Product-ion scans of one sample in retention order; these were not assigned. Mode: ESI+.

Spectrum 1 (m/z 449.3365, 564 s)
<mz>413.267 59.064 449.340 301.143 366.264 380.280</mz>
<h>100 47 20 12 10 5</h>

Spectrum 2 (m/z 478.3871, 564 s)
<mz>88.114 413.268 478.388 449.343 366.264 301.142 380.284</mz>
<h>100 44 29 12 5 5 2</h>

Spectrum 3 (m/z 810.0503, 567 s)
<mz>712.644 495.440 439.378 467.408 551.506 411.347 523.470 383.329 184.074 712.518 579.540 301.141 625.516</mz>
<h>100 37 32 24 10 10 10 9 4 4 4 3 3</h>

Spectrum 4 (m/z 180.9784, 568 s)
<mz>98.976 158.009 139.996 134.996 56.967 139.052 116.984 123.089 117.053 56.974 139.973 57.033 121.968 116.998</mz>
<h>100 36 34 24 19 15 14 13 12 11 7 7 6 6</h>

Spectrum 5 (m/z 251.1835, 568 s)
<mz>149.024 235.169 179.105 205.017 59.051 218.115 181.976 121.028 158.011 149.064 251.182 205.986 117.091 59.068</mz>
<h>100 71 21 15 8 7 6 6 5 5 5 5 4 3</h>

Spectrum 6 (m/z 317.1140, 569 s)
<mz>274.278 235.170 317.116 149.024 274.177 184.960 256.261 205.023 268.989 269.242 251.972 251.156 274.116 269.191</mz>
<h>100 47 29 21 16 11 11 11 10 9 9 8 8 8</h>

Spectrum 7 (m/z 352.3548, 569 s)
<mz>74.098 274.274 317.113 235.168 269.229 317.191 149.024 268.986 205.012 184.966 218.110</mz>
<h>100 26 13 9 8 6 4 4 3 3 2</h>

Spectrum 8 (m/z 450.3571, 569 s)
<mz>59.064 352.358 352.253 274.275 60.065 317.116 149.025 60.085 292.988 269.230 233.120 335.280 317.189 268.983</mz>
<h>100 54 27 26 16 7 6 6 5 4 4 4 4 4</h>

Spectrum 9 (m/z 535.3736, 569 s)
<mz>352.356 450.349 274.271 450.327 235.160 352.236 317.115 274.283 184.953 292.989 149.021 269.181 335.257 181.976</mz>
<h>100 70 60 26 25 24 22 16 10 10 8 7 7 6</h>

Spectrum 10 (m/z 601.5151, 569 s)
<mz>352.353 450.339 274.272 352.252 601.511 535.394 317.116 352.375 450.498 133.089 535.573 235.167 269.229 535.301</mz>
<h>100 98 68 55 35 31 26 25 25 22 21 21 19 18</h>

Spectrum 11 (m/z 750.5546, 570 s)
<mz>750.561 352.360 88.113 601.515 450.343 601.542 715.626 352.228 450.323 601.440 292.978 601.463 535.291 197.078</mz>
<h>100 20 20 16 15 12 8 7 6 5 5 5 5 4</h>

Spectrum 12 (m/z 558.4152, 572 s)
<mz>558.415 541.395 175.132 233.171 369.351 309.238 59.054 523.460 411.314 291.223 462.984 117.090 523.481 541.515</mz>
<h>100 37 12 8 6 5 5 4 4 3 3 3 2 2</h>

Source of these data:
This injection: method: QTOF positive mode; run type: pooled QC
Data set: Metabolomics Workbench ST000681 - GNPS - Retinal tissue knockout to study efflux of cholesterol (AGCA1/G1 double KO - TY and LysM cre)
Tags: Metabolomics Workbench, ST000681, MS analysis
